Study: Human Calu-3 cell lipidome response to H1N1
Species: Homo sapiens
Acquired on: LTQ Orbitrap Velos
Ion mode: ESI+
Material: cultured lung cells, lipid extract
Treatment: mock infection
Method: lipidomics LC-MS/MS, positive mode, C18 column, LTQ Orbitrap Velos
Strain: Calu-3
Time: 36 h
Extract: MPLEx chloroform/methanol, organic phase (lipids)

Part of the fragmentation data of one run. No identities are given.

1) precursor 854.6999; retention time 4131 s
836.9283 14
835.9758 7
817.2750 2
795.7460 78
794.7267 6
713.0531 2
671.6709 5
649.6865 4
649.0247 4
616.5627 2
614.7703 5
590.5986 2
588.4399 9
586.5798 4
565.6755 3
554.5159 3
549.5818 2
530.5811 2
508.9084 2
193.2173 2
184.9749 2
184.0220 100

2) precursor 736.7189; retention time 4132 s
718.7430 49
683.3070 3
580.8643 3
535.9638 4
396.4207 6
378.2825 3
368.3888 14
350.3741 6
292.1756 3
229.0025 4
186.0778 10
185.0768 20
184.0729 100
146.9826 6
95.0858 4

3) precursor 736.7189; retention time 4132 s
719.5419 29
718.6869 100
713.9482 6
702.6265 6
701.6674 6
690.9838 10
678.2925 5
651.7092 8
638.6203 11
613.7247 9
590.9115 8
588.1008 11
577.6296 16
565.6633 10
551.5125 7
480.6803 5
466.2489 10
452.3671 7
384.9791 7
308.2893 5
267.2427 9
183.9968 10

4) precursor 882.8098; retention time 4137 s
865.7804 14
864.7776 8
847.8783 13
847.0159 2
826.7932 13
824.6892 2
823.6530 6
741.6426 4
637.5923 2
626.3516 3
623.5356 3
609.7686 4
592.5710 5
577.6191 2
537.5812 18
535.5229 2
473.8620 5
321.2545 3
204.1896 2
186.0883 5
184.9561 8
184.0005 100

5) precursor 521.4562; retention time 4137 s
521.4634 100
447.5067 3
321.2500 3
293.2990 2
285.2399 5
265.2271 15
257.2564 2
247.2021 2
239.2085 1
237.1673 12
219.1689 3
211.1460 8
193.2210 1
183.1239 6
165.1484 1
163.0929 1
149.0544 2
137.1271 2
135.0958 3
123.0822 2
121.0730 2
109.0830 2

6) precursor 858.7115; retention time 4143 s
841.8080 37
840.6774 4
823.9282 8
717.7717 7
613.7266 6
603.5535 4
601.5312 6
599.5573 7
587.6301 17
585.6036 11
577.4418 22
575.6860 5
573.5565 14
563.5640 10
561.5819 9
559.5496 29
549.5548 8
547.6329 4
535.6140 3
186.0042 10
185.1024 39
184.0235 100

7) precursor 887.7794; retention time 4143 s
770.5346 3
660.5689 3
646.0338 3
634.5479 6
632.5314 5
606.7352 3
606.5262 3
571.8383 3
499.9519 3
475.3037 3
451.7280 3
441.0318 3
210.8297 3
207.8450 3
186.9764 2
185.0762 9
184.0730 100
177.8071 3
135.9446 2
113.1417 2
101.1069 3

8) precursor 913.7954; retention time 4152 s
913.7877 100
782.3019 2
633.5413 7
631.5344 3
626.4840 2
579.5423 2
571.4429 2
547.4463 2
513.8708 2
485.3354 2
382.3318 2
257.9608 2
240.1985 2
214.8578 2
185.0759 5
184.0729 64
152.0513 2
119.9988 2
109.1017 3
106.8869 2
97.1005 2
95.0855 5

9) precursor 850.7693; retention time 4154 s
833.8037 57
791.6381 60
623.5439 52
605.6792 9
604.6175 14
603.6255 9
597.5527 100
595.5403 39
579.5936 21
578.5996 26
577.5760 30
576.6002 15
575.5665 16
571.5320 69
569.5007 100
553.5537 9
552.6293 15
551.5173 32
550.5272 25
549.6349 26
548.6222 8
547.5741 10

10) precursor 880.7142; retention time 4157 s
863.9152 10
862.8854 21
821.6672 100
820.5551 8
709.6660 8
674.0850 6
626.6470 28
625.5828 24
624.7280 34
624.0226 26
619.3114 6
602.6751 6
600.5408 21
599.6287 36
598.7753 36
597.6182 32
596.5071 17
595.4550 7
577.7316 10
550.5250 10
408.3636 6
184.1026 54

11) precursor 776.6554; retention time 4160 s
757.7396 4
748.1553 23
741.9456 44
708.5948 4
684.4745 4
652.6473 50
605.7896 26
596.9207 5
551.5626 21
520.5535 29
506.4563 10
483.7076 7
418.4157 4
345.2847 10
339.2688 19
184.0515 100

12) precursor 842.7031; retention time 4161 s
834.0962 53
824.7593 100
807.2362 15
783.9908 22
614.5760 23
600.5845 20
588.5249 15
587.7261 14
586.5857 39
585.7496 15
577.7046 11
572.4156 18
558.6080 18
538.8171 18
537.6081 14
503.3509 31
451.4729 12
392.4639 14
390.0866 19
326.2520 15
311.3417 27
184.0270 33

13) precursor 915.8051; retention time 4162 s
898.8820 100
897.7827 75
879.7833 15
873.3683 10
859.2743 9
857.6040 12
856.9951 12
856.1571 41
733.5985 16
732.9113 9
673.6909 9
662.5477 12
660.6876 12
659.7343 18
657.7716 11
651.5519 10
638.6023 12
635.6016 10
634.6245 41
633.6334 39
611.6429 10
585.6768 14

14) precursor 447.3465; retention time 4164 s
438.7126 1
431.1055 1
429.4047 3
406.3118 1
387.1407 2
377.3720 2
307.1843 27
289.0480 100
167.0406 1
148.9526 4
141.0470 68
85.0809 11

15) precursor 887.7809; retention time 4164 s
887.7802 11
569.4431 3
392.3883 4
347.1079 3
185.0757 11
184.0730 100
167.9835 3
157.8068 3
129.1335 4
116.9785 3
112.1056 3
109.1023 4
95.0857 5

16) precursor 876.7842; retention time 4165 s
859.8298 53
858.7832 7
841.8676 6
817.6368 70
649.6311 13
625.6209 8
623.5736 52
621.5344 64
604.6022 4
603.7125 10
602.5608 7
601.5984 10
599.5698 39
597.5399 76
595.5186 100
579.6536 10
578.5928 10
577.5581 17
576.6698 21
575.5521 15
573.6197 9
571.5333 12

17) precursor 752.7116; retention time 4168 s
752.7177 79
735.6801 21
734.8479 63
733.8190 100
710.6295 4
709.6379 11
694.8077 8
693.8756 13
655.5730 4
654.6769 17
639.5719 5
628.7884 5
611.4852 4
467.6953 8
466.4773 6
414.2825 4
392.3276 50
390.4258 5
389.3907 6
382.7245 4
361.3331 8
308.2617 6

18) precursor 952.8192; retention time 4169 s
936.0073 7
934.9877 15
934.0956 18
893.7031 12
892.5282 29
697.5896 13
671.5712 100
649.6799 14
647.5880 27
625.5864 73
623.5076 16
603.5715 7
576.4818 8
574.4888 50
548.4481 56
509.3486 12
493.5247 12
492.3868 22
464.4443 12
351.1042 8
306.0347 12
305.0539 9

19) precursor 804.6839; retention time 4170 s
786.7185 9
745.6361 8
732.9718 12
726.7440 8
712.2035 3
708.0817 4
694.4340 9
599.9094 7
579.0184 3
576.5742 11
550.5784 3
549.7635 4
547.2498 9
535.5200 11
247.2156 2
185.0134 4
184.0172 100

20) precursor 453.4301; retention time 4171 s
435.5088 13
397.3913 9
393.1853 11
379.3792 6
297.2095 16
281.2414 100
269.1030 5
263.2408 18
253.1683 5
225.2457 31
213.1523 16
207.1360 8
197.1482 80
183.2242 7
155.1332 26
151.0307 5
141.0429 39
139.0312 5
127.0356 12
113.0605 15
109.1106 19
95.0648 4

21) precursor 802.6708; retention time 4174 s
784.8873 10
767.8147 8
767.1709 4
746.3441 8
700.9772 3
630.6725 13
600.0061 11
591.3884 8
587.4574 5
574.5611 11
560.8673 11
559.4919 4
552.6859 7
546.4601 12
533.7424 10
500.4401 4
303.3681 4
253.1801 4
189.0452 4
184.0481 100

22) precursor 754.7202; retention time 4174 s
657.1563 40
512.4905 42
509.4539 97
495.4362 79
441.7863 48
423.8025 47
363.2912 58
344.3740 45
279.2661 51
184.0727 73
146.9811 60
109.1016 100
95.0855 88

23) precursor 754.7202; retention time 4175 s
737.7485 100
736.7693 94
711.6689 12
696.5669 39
695.6122 86
694.5452 12
656.6360 14
613.6400 61
564.6725 21
537.5610 17
523.5803 15
509.5477 38
481.4865 36
479.5357 17
455.4805 14
454.4903 13
393.2891 18
392.3111 47
390.6998 16
364.3263 14
363.3574 12
362.3105 13

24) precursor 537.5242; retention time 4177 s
522.0923 18
519.1028 12
455.4360 12
426.3854 13
365.2566 14
297.3592 35
296.1669 24
285.1600 26
283.1788 13
281.3350 57
253.2844 10
242.0869 37
239.0769 100
225.2770 86
224.2504 27
211.1733 39
196.2382 9
193.0782 19
155.0370 20
151.1042 25
99.1373 22

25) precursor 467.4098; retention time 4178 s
455.2204 9
450.5079 13
449.4262 28
408.0526 7
407.0256 4
335.3794 6
323.3080 5
311.2151 5
267.2628 19
239.2457 100
229.1040 5
211.2144 21
197.1418 15
179.1012 4
155.1433 83
151.1108 8
137.1678 23
135.0900 20
127.0955 6
123.0876 8
109.1427 7
94.9412 7

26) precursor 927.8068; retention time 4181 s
927.7980 100
910.8248 54
909.9377 8
892.8218 4
672.5743 3
671.6174 12
656.5770 3
646.5947 4
645.5123 13
628.5513 8
627.5779 8
626.6160 4
606.5826 4
605.5796 4
604.6255 5
603.5294 3
601.5529 3
600.5164 5
599.5437 18
580.5736 7
579.6306 3
577.5348 4

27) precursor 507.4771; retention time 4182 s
489.3549 15
451.4803 21
363.3584 12
313.3918 33
307.3209 94
289.2971 100
281.2307 36
267.2536 15
263.2930 48
247.1866 19
225.1804 35
223.2645 29
219.8812 28
215.1371 13
209.2135 20
205.1466 16
191.1422 15
177.1733 30
155.0677 25
141.1291 14
123.0966 21
111.0651 28

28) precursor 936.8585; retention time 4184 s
920.1008 98
919.3829 88
918.6471 100
902.0289 35
891.2734 25
879.4701 33
878.8597 46
877.6768 75
866.6907 40
855.0291 32
684.2902 94
681.7484 24
654.3721 33
628.6885 89
607.5219 67
603.5768 37
591.6415 68
521.5208 28
415.0405 38
344.3823 45
287.3107 43
245.2971 30

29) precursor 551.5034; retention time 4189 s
495.3172 21
476.4718 4
322.2802 4
321.1943 4
313.2715 4
267.3164 7
266.2546 15
265.2727 15
247.1950 3
240.1254 7
239.1693 100
238.2984 8
237.2856 6
221.2023 11
212.1298 5
211.2317 13
165.1938 4
151.0889 7
137.1278 7
125.0394 5
123.1297 10

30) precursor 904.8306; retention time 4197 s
904.8369 100
887.9724 3
845.7362 5
651.4876 3
650.5781 3
649.5864 6
648.6196 10
647.6938 8
625.7304 4
623.6211 19
622.5599 7
621.5952 11
619.5348 4
604.6340 4
603.6038 4
601.6569 9
600.5244 8
599.5878 10
566.8606 5
565.5588 3
564.4263 3
550.6815 3

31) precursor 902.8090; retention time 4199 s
885.8734 100
884.8818 4
867.9578 12
843.7382 6
647.6186 5
631.6078 6
630.6346 4
628.6500 2
621.6644 6
620.9445 2
605.5765 29
604.6088 28
603.5815 97
602.5748 77
601.6018 31
599.6774 4
579.6348 4
578.6800 4
577.6392 3
576.5805 6
575.5355 4
564.6041 3

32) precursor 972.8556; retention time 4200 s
955.0851 100
954.1904 92
941.1187 54
939.7339 38
926.0554 40
912.8414 30
897.3397 38
894.4004 57
873.9562 24
859.8711 32
807.7109 31
803.5813 30
717.8652 26
716.5298 24
674.5998 31
656.7316 40
648.4897 48
633.0161 38
627.7650 22
576.8074 28
574.6072 26
313.1869 33

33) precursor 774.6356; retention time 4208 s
762.3566 4
757.7297 11
756.6310 12
716.9323 6
701.5122 5
633.6526 11
625.6595 4
563.6945 6
535.3926 4
517.3646 6
515.6927 5
507.7752 6
492.5211 16
481.3273 5
476.5523 6
470.4197 3
462.2680 17
461.1399 15
444.3450 8
417.4622 3
373.3356 4
184.1108 100

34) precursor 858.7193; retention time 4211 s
602.5214 3
601.5202 1
546.4949 5
545.4911 3
528.4847 3
527.4813 2
313.2734 2
186.0774 6
185.0767 19
184.0730 100
124.9998 3
123.1169 2
121.1013 1
109.1012 3
104.1070 1
97.1012 2
95.0856 4

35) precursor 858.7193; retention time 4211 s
840.8507 32
822.9298 2
630.7946 4
618.6055 3
604.5942 10
603.6633 4
602.5696 100
601.5424 35
590.7056 2
578.6650 2
576.5381 15
575.6282 5
574.6230 3
555.6310 2
546.5601 9
545.6658 3
528.5194 16
527.5614 7
510.7401 3
502.4795 2
314.3500 2
313.3188 5

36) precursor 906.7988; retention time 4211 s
650.5177 2
626.5183 7
625.5151 5
624.5035 18
623.4999 12
604.5374 6
603.5328 5
602.5219 13
601.5188 9
600.5062 1
265.2521 2
184.0729 100
135.1169 1
124.9996 3
123.1168 1
121.1011 1
109.1011 2
95.0856 3

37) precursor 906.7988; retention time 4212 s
889.9647 4
889.0745 3
652.6748 3
651.6420 4
650.6224 5
649.6085 5
627.6421 3
626.6048 27
625.6031 48
624.6018 63
623.6217 100
604.6571 2
603.6791 4
602.6353 5
601.6047 7
600.6542 4
599.7037 7
598.5961 3
597.5974 5
561.6024 2
184.0412 3

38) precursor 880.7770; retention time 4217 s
185.0765 11
184.0729 100
124.9998 3
104.1071 1

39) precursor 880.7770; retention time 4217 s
864.8341 49
863.6665 20
823.8818 12
822.7654 17
652.5133 22
627.8243 15
626.5704 16
625.5250 100
624.5759 57
623.5958 24
601.5952 31
600.5084 32
599.5374 86
598.5148 53
597.4803 18
575.7216 15
573.7140 12
572.4709 15
536.6148 35
535.5334 18
313.2095 11
183.9827 58

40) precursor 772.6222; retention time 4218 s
770.3564 3
757.8312 3
756.3173 3
754.8175 41
740.2834 3
737.3911 8
731.7833 2
730.2990 4
716.7681 5
713.5417 12
702.6787 8
686.8627 4
672.3713 4
652.7290 3
646.5228 7
589.6877 2
504.2396 9
503.5332 6
493.5814 5
461.3529 4
338.2561 5
184.0223 100

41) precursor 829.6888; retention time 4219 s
812.7183 99
811.8569 100
802.5674 38
791.3019 77
774.0732 39
769.5852 49
730.8407 31
619.6394 37
600.7323 40
593.3885 62
577.5579 62
576.4846 43
573.6367 45
572.6176 82
561.6440 40
545.8898 41
516.5514 26
499.2844 31
489.2018 25
411.7826 68
287.1285 49
184.1070 26

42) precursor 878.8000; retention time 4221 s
861.9103 8
860.8849 3
820.8235 11
819.7727 100
625.6576 3
623.6431 15
605.6096 14
604.6159 5
601.5690 10
599.5354 18
597.6029 26
595.5897 4
581.7298 8
579.6721 22
578.5082 19
577.5953 8
573.5490 5
566.6720 11
565.8077 4
553.6592 4
550.6699 4
538.5216 8

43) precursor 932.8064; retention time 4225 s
874.6345 3
676.5319 10
675.5359 4
654.5506 6
653.5422 3
651.5276 4
650.5209 22
649.5136 9
628.5394 15
627.5382 5
626.5156 7
604.5304 5
600.5057 4
599.5032 8
596.8691 3
578.5209 5
577.5186 4
184.0729 100
124.9999 6
121.1006 4
109.1014 6
95.0858 4

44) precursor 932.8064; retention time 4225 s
932.8020 100
915.9172 4
677.6846 1
676.6504 5
675.5838 6
653.6418 2
652.6100 2
651.5934 3
650.5605 15
649.6132 19
648.5464 1
647.6929 3
627.5669 3
626.5149 4
625.6328 10
623.6996 1
622.5740 1
621.6008 1
600.5344 6
599.5593 8
587.5862 2
577.4919 1

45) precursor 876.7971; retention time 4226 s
876.7949 100
859.8262 32
817.7173 29
693.9945 9
619.7415 11
616.6228 8
603.8318 25
576.3524 7
572.3590 5
563.6085 12
552.7670 5
550.9771 13
507.6934 12
398.1757 9
307.9597 3

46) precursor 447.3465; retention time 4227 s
430.8160 2
429.4125 17
419.2958 3
411.1333 3
335.8548 1
307.0973 40
289.0944 100
277.2854 4
275.1836 3
253.1997 1
167.0330 3
149.0653 8
141.1415 66
137.0773 2
133.0390 2
123.1409 2

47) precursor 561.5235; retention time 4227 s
543.5728 5
321.3546 4
307.2889 100
295.3013 15
289.2199 44
261.1799 4
237.2350 18
233.1685 6
219.2569 9
205.1957 9
195.1354 4
193.2118 11
191.2018 6
179.1134 5
177.1136 12
165.1880 7
163.0750 16
151.0929 8
149.0581 11
135.1349 13
123.0919 12
121.0040 7

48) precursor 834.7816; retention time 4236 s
817.7654 19
578.4216 100
552.5717 31
551.5288 32
523.6086 10

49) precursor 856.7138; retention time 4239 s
840.1832 40
729.2190 8
629.7091 20
607.5548 6
601.8101 57
600.6732 100
599.6040 34
575.7478 17
574.6162 19
573.5004 19
572.7365 13
553.7031 10
552.7417 8
185.0903 10
184.0475 9

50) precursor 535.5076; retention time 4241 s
307.2816 48
279.2877 58
225.2849 84
223.2834 45
165.1305 35
153.1007 29
127.1621 100

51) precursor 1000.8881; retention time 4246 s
984.7185 28
983.7225 35
983.0288 38
982.2466 100
980.5397 20
968.7941 29
956.3429 44
942.2058 34
940.0735 20
904.9758 25
785.7953 15
730.9830 16
729.1471 19
719.6610 72
718.5233 45
671.5543 57
603.5219 27
564.7267 20
494.5112 16
478.4021 25
437.2315 13
213.1162 19

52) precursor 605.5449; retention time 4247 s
549.5433 10
531.6509 33
530.5516 15
349.4020 7
341.2769 15
340.3069 22
339.2601 15
323.2728 18
322.3333 28
321.2585 24
293.2538 18
267.1889 47
266.2245 100
265.2102 94
249.2408 7
248.2133 28
247.2558 26
163.0761 7
151.1270 8
149.1536 8
137.1305 6
135.0482 12

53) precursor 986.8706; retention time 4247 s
970.1019 19
969.3777 16
968.2509 48
938.1406 26
926.9767 27
925.8020 23
924.1234 17
908.4297 13
867.0446 15
814.5310 20
799.0249 16
731.8506 13
716.9604 15
604.6653 100
603.6786 52
578.6571 56
577.5242 51
576.5553 20
575.6591 13
549.5971 22
490.7180 15
450.3535 17

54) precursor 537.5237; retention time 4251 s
519.5656 23
407.3133 36
343.2766 6
329.3250 30
297.3067 100
281.2119 85
280.3181 10
263.3075 53
225.2312 86
212.1718 14
196.9310 19
155.1538 30
137.1103 17
113.1166 26

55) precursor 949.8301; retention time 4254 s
918.2185 23
917.5309 24
907.0765 26
890.5143 52
838.7291 17
826.2749 22
822.9124 27
777.9520 23
769.7750 18
740.0347 24
697.0388 29
668.5812 26
667.8909 100
666.3568 50
665.6383 32
641.4513 20
618.0812 26
611.3380 21
606.7019 20
605.7465 42
577.4510 21
218.2123 20

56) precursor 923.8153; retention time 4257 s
906.6855 33
905.9542 58
901.0068 37
888.4119 21
887.0006 34
853.9895 25
825.9722 28
798.4969 23
669.6683 33
667.5879 72
654.7073 24
641.5691 100
639.5273 39
638.5093 21
633.7926 46
611.5494 24
591.6348 60
573.3678 31
525.7529 21
411.4161 29
387.4720 24
353.2694 19

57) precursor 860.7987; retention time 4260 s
833.7534 2
562.3014 2
328.6779 2
326.7824 2
304.1468 2
292.1926 2
287.7951 2
238.2402 2
187.0816 3
186.0775 13
185.0768 16
184.0730 100
124.9995 5
121.1013 2
109.1009 4
97.1013 3
95.0857 6

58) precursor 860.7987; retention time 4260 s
842.8126 34
841.8724 12
838.1997 4
826.9985 10
758.9955 5
730.6951 10
703.7883 11
632.9390 4
604.5834 100
603.6292 87
595.8657 11
590.6774 3
578.6435 23
577.5563 10
575.5342 26
530.6665 18
529.1512 3
466.4614 13
452.3007 15
313.0835 7

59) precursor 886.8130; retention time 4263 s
868.9158 58
868.2175 8
850.8477 7
630.6600 96
629.6496 48
612.6343 8
604.6013 51
603.6618 51
602.5464 100
601.6569 51
583.6489 6
575.4976 9
574.4883 14
564.5259 6
556.4723 17
555.6012 7
546.6082 16
545.4479 6
529.5361 8
528.3164 8
431.2987 7
314.2706 6

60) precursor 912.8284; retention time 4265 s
895.8977 18
894.9258 100
800.9038 9
787.0300 6
656.6796 35
655.7078 14
632.6973 7
631.6459 7
630.6730 55
629.6774 19
628.6798 58
627.8495 39
609.6328 6
602.5837 8
601.5675 6
600.6718 10
578.4756 10
573.4758 5
572.6609 7
563.6122 7
546.5874 5
536.5933 5

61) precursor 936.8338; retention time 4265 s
919.9823 100
919.3422 12
878.4705 3
793.9092 3
680.7654 6
679.5699 5
678.7534 7
670.6831 4
665.4836 3
655.6042 5
654.4893 5
653.8239 9
652.6035 11
651.7170 20
637.6067 8
628.6144 5
627.5264 13
626.7220 5
611.5308 5
597.7012 3
589.5848 23
490.5969 3

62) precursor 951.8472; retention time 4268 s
934.9082 53
933.9889 29
933.1469 32
915.5621 29
894.0557 14
892.9667 18
891.8164 17
890.2473 14
837.5125 13
695.6138 15
654.6543 39
652.4691 18
650.8367 18
647.5035 13
606.7386 17
603.7145 19
599.6031 20
574.5872 18
572.7134 13
549.8455 21
339.1698 18
304.9606 100

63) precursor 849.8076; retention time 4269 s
849.8071 100
831.4846 25
776.0059 6
770.7560 3
567.7111 12
533.5665 5
529.4587 11
215.2017 12
